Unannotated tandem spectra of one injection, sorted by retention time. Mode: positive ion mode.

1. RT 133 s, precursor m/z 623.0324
big peaks, above 25% of base peak: [477.989; 540.004; 623.031]
mid-size peaks, 5-25%: [269.936; 289.944; 331.952; 393.966; 413.978; 415.975; 455.985; 475.994; 541.008; 558.013]
small peaks, below 5%: [125.990; 247.933; 290.923; 292.922; 329.958; 352.961; 391.976; 494.000]

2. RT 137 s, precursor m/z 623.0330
big peaks, above 25% of base peak: [477.989; 540.006; 558.017; 623.034]
mid-size peaks, 5-25%: [267.122; 269.937; 311.948; 331.955; 393.967; 413.981; 415.968; 455.990; 457.981; 475.992; 478.990; 541.011]
small peaks, below 5%: [125.990; 291.936; 332.959; 351.960; 353.950; 391.977]

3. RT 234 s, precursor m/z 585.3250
big peaks, above 25% of base peak: [123.039; 375.115; 583.301; 585.331]
mid-size peaks, 5-25%: [123.078; 137.057; 139.075; 163.036; 179.067; 195.094; 197.078; 209.077; 223.095; 249.107; 253.144; 267.116; 281.134; 297.130; 311.150; 323.144; 376.124; 565.294]

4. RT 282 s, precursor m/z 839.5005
big peaks, above 25% of base peak: [839.501]
small peaks, below 5%: [123.040; 195.098; 256.163; 515.260; 518.295; 632.373; 645.391; 811.507]

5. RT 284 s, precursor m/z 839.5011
big peaks, above 25% of base peak: [839.500]
small peaks, below 5%: [97.064; 111.079; 123.040; 123.079; 137.056; 139.072; 179.073; 181.083; 193.079; 195.098; 197.077; 209.078; 211.094; 223.093; 237.107; 253.139; 293.133; 295.146; 321.169; 345.153; 437.221]

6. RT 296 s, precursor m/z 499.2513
big peaks, above 25% of base peak: [292.118; 436.288; 454.296; 455.297; 482.291]
mid-size peaks, 5-25%: [121.062; 137.056; 137.092; 163.074; 179.104; 191.181; 239.127; 248.129; 251.123; 267.121; 293.127; 295.150; 330.135; 398.232; 412.247; 437.292; 483.293]

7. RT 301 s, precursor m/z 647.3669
big peaks, above 25% of base peak: [454.294; 488.281; 489.280]
mid-size peaks, 5-25%: [123.040; 123.078; 137.054; 181.081; 197.075; 237.109; 267.118; 277.143; 295.146; 323.147; 341.154; 387.198; 455.297; 470.270; 482.297; 516.272; 517.274; 647.376]
small peaks, below 5%: [325.160]

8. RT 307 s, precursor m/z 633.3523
big peaks, above 25% of base peak: [470.270; 488.279; 489.280]
mid-size peaks, 5-25%: [121.098; 123.040; 137.056; 181.080; 195.097; 197.074; 255.121; 271.116; 325.164; 329.152; 440.279; 471.269; 490.287; 498.264; 516.272; 517.285; 540.227; 545.190; 633.354]

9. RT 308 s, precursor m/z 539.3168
big peaks, above 25% of base peak: [539.320]
mid-size peaks, 5-25%: [123.040; 123.078; 125.020; 137.055; 139.073; 179.103; 181.081; 183.060; 193.085; 195.099; 209.079; 221.113; 235.128; 237.109; 239.127; 251.125; 267.126; 281.141; 293.137; 295.115; 309.164]

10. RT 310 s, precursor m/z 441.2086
big peaks, above 25% of base peak: [283.263; 340.320]
mid-size peaks, 5-25%: [102.090; 284.264; 300.290; 341.325]
small peaks, below 5%: [81.070; 95.084; 103.094; 123.039; 123.115; 179.071; 193.082; 197.078; 205.082; 255.117; 301.292; 342.328; 384.352; 439.226]

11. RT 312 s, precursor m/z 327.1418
big peaks, above 25% of base peak: [176.105; 281.164; 282.166]
mid-size peaks, 5-25%: [109.097; 121.100; 123.081; 139.077; 177.123; 183.064; 253.135; 296.190; 325.226]
small peaks, below 5%: [81.068; 95.048; 95.081; 99.043; 109.060; 123.044; 123.114; 137.096; 148.076; 283.174]

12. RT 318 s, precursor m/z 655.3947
big peaks, above 25% of base peak: [436.285; 437.287; 496.305; 497.310]
mid-size peaks, 5-25%: [123.041; 123.082; 179.068; 181.082; 209.078; 237.112; 246.111; 255.119; 267.119; 295.109; 295.149; 307.148; 311.147; 323.149; 325.165; 329.156; 341.156; 464.280]

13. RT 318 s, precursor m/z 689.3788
big peaks, above 25% of base peak: [470.270; 471.272]
mid-size peaks, 5-25%: [123.041; 137.058; 181.079; 280.097; 436.279; 496.303; 498.266; 530.286; 531.291]
small peaks, below 5%: [123.078; 164.079; 195.098; 209.075; 235.131; 329.158; 341.157; 437.285; 472.275; 497.306; 499.268]

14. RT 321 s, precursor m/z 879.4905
big peaks, above 25% of base peak: [488.280; 489.282; 516.275; 517.279; 615.343]
mid-size peaks, 5-25%: [470.267; 498.263; 518.283; 597.334; 616.349; 617.349; 686.420; 714.412; 715.412]
small peaks, below 5%: [471.272; 490.287; 499.266; 598.337; 687.415; 716.417]

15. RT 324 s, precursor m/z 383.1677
big peaks, above 25% of base peak: [311.164; 339.159]
mid-size peaks, 5-25%: [123.115; 188.047; 255.104; 267.099; 269.152; 283.167; 312.166; 340.162; 353.177; 381.171]
small peaks, below 5%: [109.099; 123.041; 137.055; 161.058; 239.108; 282.126; 313.169; 338.151; 354.179; 366.149]

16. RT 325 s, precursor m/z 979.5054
big peaks, above 25% of base peak: [588.294; 589.298; 616.291; 617.293; 715.356]
mid-size peaks, 5-25%: [123.042; 468.252; 486.269; 590.301; 716.369; 717.361; 814.426; 815.437]
small peaks, below 5%: [181.082; 209.076; 265.154; 469.260; 487.260; 514.268; 618.297; 712.399; 786.440]

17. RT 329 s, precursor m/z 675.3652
big peaks, above 25% of base peak: [470.268; 471.273]
mid-size peaks, 5-25%: [123.041; 123.078; 137.056; 164.081; 181.079; 195.101; 197.075; 209.078; 223.094; 237.109; 269.136; 280.095; 329.155; 339.147; 341.153; 353.157; 385.199; 472.275; 498.267; 530.289]

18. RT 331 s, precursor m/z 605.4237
big peaks, above 25% of base peak: [605.423]
mid-size peaks, 5-25%: [97.063; 109.065; 123.040; 139.072; 181.083; 197.080; 211.093]
small peaks, below 5%: [115.074; 121.101; 123.079; 137.054; 179.065; 209.082; 237.111; 255.127; 283.119; 296.119; 329.156; 335.182; 337.161; 603.385]

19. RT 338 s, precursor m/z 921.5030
big peaks, above 25% of base peak: [470.269; 498.264; 530.290; 531.294; 558.287; 559.288; 597.333; 657.354; 658.356; 756.424]
mid-size peaks, 5-25%: [280.098; 471.272; 499.268; 560.291; 598.336; 659.360; 696.401; 697.408; 728.428; 757.430]
small peaks, below 5%: [472.278; 532.294]

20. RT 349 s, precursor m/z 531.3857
big peaks, above 25% of base peak: [531.386]
mid-size peaks, 5-25%: [123.041; 193.082; 197.078; 209.075; 211.094; 255.119]
small peaks, below 5%: [95.046; 123.077; 137.059; 139.073; 179.104; 181.083; 183.066; 195.098; 225.072; 237.108; 239.125; 267.115; 269.136; 353.158; 529.344]

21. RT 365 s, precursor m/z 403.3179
big peaks, above 25% of base peak: [403.320]
mid-size peaks, 5-25%: [97.065; 99.042; 109.066; 121.061; 123.039; 123.077; 125.058; 137.058; 137.098; 149.026; 171.138; 181.084; 195.098; 197.076; 229.117; 255.115; 271.112; 277.140; 401.304]
small peaks, below 5%: [175.109; 253.103]

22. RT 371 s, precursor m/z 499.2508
big peaks, above 25% of base peak: [121.062; 123.040; 125.059; 137.056; 137.094; 163.072; 164.078; 179.064; 179.103; 181.084; 193.085; 195.100; 197.077; 209.077; 235.128; 251.122; 255.119; 267.119; 497.268]
mid-size peaks, 5-25%: [223.092; 253.108; 367.210]

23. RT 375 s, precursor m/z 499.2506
big peaks, above 25% of base peak: [121.062; 123.042; 123.077; 137.056; 153.089; 165.050; 179.067; 181.081; 183.065; 193.082; 195.096; 197.075; 209.075; 221.116; 235.095; 235.129; 237.109; 251.127; 253.100; 291.159; 295.156; 311.144]

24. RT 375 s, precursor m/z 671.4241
big peaks, above 25% of base peak: [360.213; 407.240; 671.425]
mid-size peaks, 5-25%: [123.040; 361.219; 408.243]
small peaks, below 5%: [137.056; 151.071; 181.084; 195.099; 197.076; 209.078; 237.107; 255.118; 267.120; 295.155; 329.156; 341.158; 353.153; 369.187; 615.363; 616.364]

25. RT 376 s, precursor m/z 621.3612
big peaks, above 25% of base peak: [621.360]
small peaks, below 5%: [123.041; 181.082; 209.078; 211.092; 221.116; 255.120; 293.134; 307.149; 329.162; 363.174; 477.984; 519.295; 521.310; 522.314; 540.004; 558.017; 565.300; 566.301; 618.358; 619.369; 619.438]

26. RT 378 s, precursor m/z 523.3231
big peaks, above 25% of base peak: [521.309; 523.323]
mid-size peaks, 5-25%: [123.040; 465.246; 467.260]
small peaks, below 5%: [109.101; 123.078; 151.076; 163.071; 167.067; 181.082; 193.083; 195.099; 209.079; 223.097; 251.123; 277.140; 279.117; 279.155; 295.116; 295.148; 466.250]

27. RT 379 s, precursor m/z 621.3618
big peaks, above 25% of base peak: [115.074; 123.040; 137.059; 181.081; 191.068; 197.078; 209.079; 211.093; 235.128; 255.116; 265.109; 271.111; 313.160; 323.149; 329.158; 393.969; 477.993; 540.005; 558.018; 619.387; 619.439; 621.360]

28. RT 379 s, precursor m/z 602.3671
big peaks, above 25% of base peak: [602.367]
mid-size peaks, 5-25%: [546.305]
small peaks, below 5%: [123.040; 137.056; 181.083; 195.098; 197.077; 209.078; 237.107; 251.108; 255.120; 329.156; 353.176; 428.241; 472.232; 474.244; 490.240; 502.318; 528.295; 547.312; 548.320; 549.320]

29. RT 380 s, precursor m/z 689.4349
big peaks, above 25% of base peak: [689.435]
small peaks, below 5%: [123.041; 137.056; 181.081; 183.064; 197.077; 209.078; 211.090; 237.112; 253.142; 283.115; 329.159; 353.175; 357.152; 387.199; 490.243; 517.323; 518.333; 633.373; 634.379; 687.469; 687.510]

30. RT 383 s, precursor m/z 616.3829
big peaks, above 25% of base peak: [616.383]
mid-size peaks, 5-25%: [560.322]
small peaks, below 5%: [123.041; 137.055; 179.065; 181.081; 183.061; 193.082; 195.098; 197.077; 209.077; 223.094; 235.129; 239.088; 255.118; 313.163; 329.158; 341.155; 486.250; 561.322; 562.339; 563.339]

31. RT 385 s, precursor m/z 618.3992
big peaks, above 25% of base peak: [616.381; 618.398]
mid-size peaks, 5-25%: [123.041; 123.078; 137.057; 181.083; 195.099; 197.079; 209.077; 223.094; 237.110; 253.105; 255.120; 267.119; 279.119; 313.163; 329.156; 369.172; 540.006; 560.322; 562.338; 615.453]

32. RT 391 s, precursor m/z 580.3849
big peaks, above 25% of base peak: [302.174; 404.243; 580.386]
mid-size peaks, 5-25%: [228.101; 246.110; 274.108; 303.177; 330.169; 348.180; 362.232; 376.247; 405.246; 478.316; 479.316; 506.312; 524.321]
small peaks, below 5%: [123.042; 202.121; 276.196; 304.190; 363.237; 422.254]

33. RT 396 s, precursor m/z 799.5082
big peaks, above 25% of base peak: [407.239; 488.299; 799.509]
mid-size peaks, 5-25%: [151.072; 408.243; 489.302; 663.407]
small peaks, below 5%: [123.041; 137.056; 181.082; 184.071; 193.081; 197.076; 219.122; 239.088; 251.124; 255.119; 267.120; 279.156; 369.184; 387.202; 664.409]

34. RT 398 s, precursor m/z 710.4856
big peaks, above 25% of base peak: [284.127; 286.144; 302.139; 330.134; 348.145; 358.130; 376.139; 386.196; 404.208]
mid-size peaks, 5-25%: [256.132; 276.160; 285.131; 304.154; 312.123; 314.140; 331.138; 332.148; 358.201; 374.123; 377.143; 394.149; 450.211]

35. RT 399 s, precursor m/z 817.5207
big peaks, above 25% of base peak: [817.519]
mid-size peaks, 5-25%: [123.040; 209.079]
small peaks, below 5%: [137.056; 179.103; 195.095; 197.077; 223.094; 237.108; 251.123; 253.103; 253.139; 255.114; 267.124; 269.136; 311.147; 327.136; 329.158; 385.189; 427.196; 814.526; 815.546]

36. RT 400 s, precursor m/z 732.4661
big peaks, above 25% of base peak: [730.452; 732.466]
mid-size peaks, 5-25%: [279.156; 674.387; 676.401]
small peaks, below 5%: [123.040; 137.056; 181.084; 197.078; 329.159; 675.389; 677.409]

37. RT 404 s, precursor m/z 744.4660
big peaks, above 25% of base peak: [744.466]
mid-size peaks, 5-25%: [688.405]
small peaks, below 5%: [123.040; 137.056; 181.080; 195.098; 197.077; 237.109; 251.126; 253.101; 255.120; 267.120; 281.133; 311.146; 341.157; 369.187; 385.183; 387.202; 632.346; 689.410; 690.419; 691.420]

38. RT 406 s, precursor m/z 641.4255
big peaks, above 25% of base peak: [187.074; 215.069; 219.065; 233.080; 235.095; 243.063; 261.075; 263.090; 275.127; 279.086; 289.143; 307.080; 317.138; 335.147; 391.211]
mid-size peaks, 5-25%: [217.084; 261.146; 307.152; 318.139; 325.090; 363.215; 639.383]

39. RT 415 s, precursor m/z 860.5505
big peaks, above 25% of base peak: [860.550]
mid-size peaks, 5-25%: [858.536]
small peaks, below 5%: [123.041; 137.056; 181.081; 193.082; 197.079; 209.078; 255.120; 267.117; 804.490; 805.492]

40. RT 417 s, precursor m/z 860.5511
big peaks, above 25% of base peak: [860.552]
mid-size peaks, 5-25%: [858.536]
small peaks, below 5%: [804.489; 805.494]

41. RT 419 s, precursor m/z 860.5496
big peaks, above 25% of base peak: [858.535; 860.550]
small peaks, below 5%: [123.040; 802.474; 803.467; 804.485; 805.492]

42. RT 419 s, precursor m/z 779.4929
big peaks, above 25% of base peak: [777.478; 779.492]
small peaks, below 5%: [123.041; 137.056; 181.083; 193.081; 195.098; 197.076; 209.077; 223.094; 251.126; 253.101; 253.137; 255.120; 329.156; 387.202; 399.197; 721.414; 722.423; 723.429; 724.424; 725.438]

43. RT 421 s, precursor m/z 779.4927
big peaks, above 25% of base peak: [777.478; 779.493]
mid-size peaks, 5-25%: [721.416]
small peaks, below 5%: [123.040; 722.424; 723.429; 724.434]

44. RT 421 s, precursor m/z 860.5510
big peaks, above 25% of base peak: [860.552]
mid-size peaks, 5-25%: [123.040; 137.056; 858.538]
small peaks, below 5%: [181.082; 193.083; 195.098; 197.076; 209.078; 223.091; 235.128; 237.106; 251.123; 253.105; 267.121; 311.146; 335.184; 381.188; 415.197; 443.228; 459.218; 804.486]

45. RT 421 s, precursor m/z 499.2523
big peaks, above 25% of base peak: [121.061; 123.040; 137.056; 165.053; 179.067; 181.081; 183.060; 193.084; 195.098; 197.077; 209.077; 223.092; 237.109; 251.124; 253.104; 255.120; 295.156; 309.169; 497.243]
mid-size peaks, 5-25%: [123.078; 221.115; 271.115]

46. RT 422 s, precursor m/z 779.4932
big peaks, above 25% of base peak: [779.493]
mid-size peaks, 5-25%: [777.478]
small peaks, below 5%: [123.040; 137.057; 177.089; 181.082; 195.098; 197.078; 209.078; 237.109; 251.122; 255.121; 271.114; 283.115; 291.156; 313.160; 325.159; 403.189; 649.354; 721.419; 723.428; 724.436]

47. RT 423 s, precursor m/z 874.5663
big peaks, above 25% of base peak: [872.551; 874.566]
small peaks, below 5%: [123.041; 816.489; 818.504]

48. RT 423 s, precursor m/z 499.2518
big peaks, above 25% of base peak: [123.041; 123.076; 137.058; 165.053; 177.089; 181.083; 195.098; 209.077; 223.092; 237.111; 255.120; 267.120; 295.150; 499.255]
mid-size peaks, 5-25%: [121.061; 179.068; 183.061; 197.077; 251.124; 253.103; 253.139; 309.171]

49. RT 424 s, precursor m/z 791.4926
big peaks, above 25% of base peak: [791.493]
small peaks, below 5%: [123.040; 195.097; 197.076; 209.079; 237.109; 255.119; 279.156; 661.349; 735.431; 736.434]

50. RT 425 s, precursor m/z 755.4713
big peaks, above 25% of base peak: [755.471]
small peaks, below 5%: [123.041; 137.055; 181.083; 193.084; 195.098; 197.076; 209.078; 221.112; 223.093; 237.108; 253.104; 255.118; 295.150; 323.147; 353.159; 381.190; 385.183; 387.202; 699.410; 700.409; 753.454]

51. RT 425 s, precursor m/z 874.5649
big peaks, above 25% of base peak: [872.553; 874.567]
mid-size peaks, 5-25%: [123.042; 137.057; 195.098; 209.079; 255.121; 311.147; 791.493; 818.497]
small peaks, below 5%: [164.079; 193.083; 197.076; 211.094; 237.109; 251.126; 323.147; 357.154; 399.199; 425.215; 455.221; 816.507]

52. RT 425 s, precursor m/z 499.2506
big peaks, above 25% of base peak: [123.039; 137.056; 177.086; 179.066; 181.083; 183.061; 193.083; 195.100; 197.077; 209.078; 209.113; 223.092; 235.127; 237.108; 239.089; 251.123; 253.106; 255.121; 267.121; 295.149; 367.175; 497.268]

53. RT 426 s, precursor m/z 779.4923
big peaks, above 25% of base peak: [777.481; 779.493]
mid-size peaks, 5-25%: [123.040; 124.044; 137.055; 181.081; 195.098; 197.077; 209.078; 211.097; 221.110; 223.098; 237.108; 255.121; 271.114; 329.153; 341.157; 365.197; 381.188; 403.187; 415.192; 776.527]

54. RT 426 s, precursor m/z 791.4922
big peaks, above 25% of base peak: [791.492]
small peaks, below 5%: [661.354; 735.429; 736.433]

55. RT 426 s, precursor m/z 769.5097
big peaks, above 25% of base peak: [287.091; 315.086; 333.097; 343.155; 351.107; 371.147; 379.102; 389.159; 445.221]
mid-size peaks, 5-25%: [269.081; 289.107; 305.099; 317.102; 334.098; 352.112; 361.092; 361.166; 407.170; 435.165; 446.225; 463.231; 767.473]

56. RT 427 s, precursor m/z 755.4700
big peaks, above 25% of base peak: [755.473]
mid-size peaks, 5-25%: [123.040; 137.056; 177.088; 181.081; 193.081; 195.098; 197.077; 209.078; 211.095; 237.111; 251.124; 253.102; 255.120; 267.121; 295.150; 337.161; 381.197; 385.181; 423.199; 439.225; 753.459]

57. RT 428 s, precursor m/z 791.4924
big peaks, above 25% of base peak: [791.493]
small peaks, below 5%: [123.040; 661.353; 735.428; 736.433]

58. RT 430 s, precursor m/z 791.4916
big peaks, above 25% of base peak: [791.491]
mid-size peaks, 5-25%: [735.428]
small peaks, below 5%: [123.040; 255.120; 279.159; 661.354; 679.369; 736.434; 737.431]

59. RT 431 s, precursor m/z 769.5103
big peaks, above 25% of base peak: [123.040; 137.056; 209.078; 237.110; 269.077; 295.149; 343.154; 351.176; 417.226; 766.516; 767.474]
mid-size peaks, 5-25%: [197.078; 223.092; 253.105; 255.122; 267.117; 287.093; 323.150; 381.185; 383.169; 397.185; 425.212]

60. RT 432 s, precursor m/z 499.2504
big peaks, above 25% of base peak: [123.041; 137.055; 163.072; 179.065; 179.103; 181.082; 193.083; 195.098; 209.079; 223.095; 235.132; 237.109; 251.125; 253.103; 253.141; 255.120; 295.153; 309.163; 499.248]
mid-size peaks, 5-25%: [183.064; 197.080; 497.240]

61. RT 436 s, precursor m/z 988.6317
big peaks, above 25% of base peak: [988.631]
mid-size peaks, 5-25%: [986.616]
small peaks, below 5%: [123.040; 253.103; 932.574; 933.575]

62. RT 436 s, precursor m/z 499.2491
big peaks, above 25% of base peak: [121.060; 123.040; 137.056; 179.066; 181.082; 193.084; 195.097; 197.077; 209.077; 211.093; 223.092; 237.109; 251.124; 255.119; 295.152; 369.193; 497.233; 499.251]
mid-size peaks, 5-25%: [124.045; 237.146; 253.142; 267.119]

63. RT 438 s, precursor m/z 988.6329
big peaks, above 25% of base peak: [986.617; 988.631]
small peaks, below 5%: [123.041; 137.054; 164.079; 181.082; 195.099; 197.075; 209.076; 223.093; 235.128; 237.111; 253.104; 255.118; 383.204; 471.222; 513.264; 529.232; 555.287; 932.572]

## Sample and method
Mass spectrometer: impact HD
Run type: blank
Method: LC-MS/MS, Bruker impact HD
Project: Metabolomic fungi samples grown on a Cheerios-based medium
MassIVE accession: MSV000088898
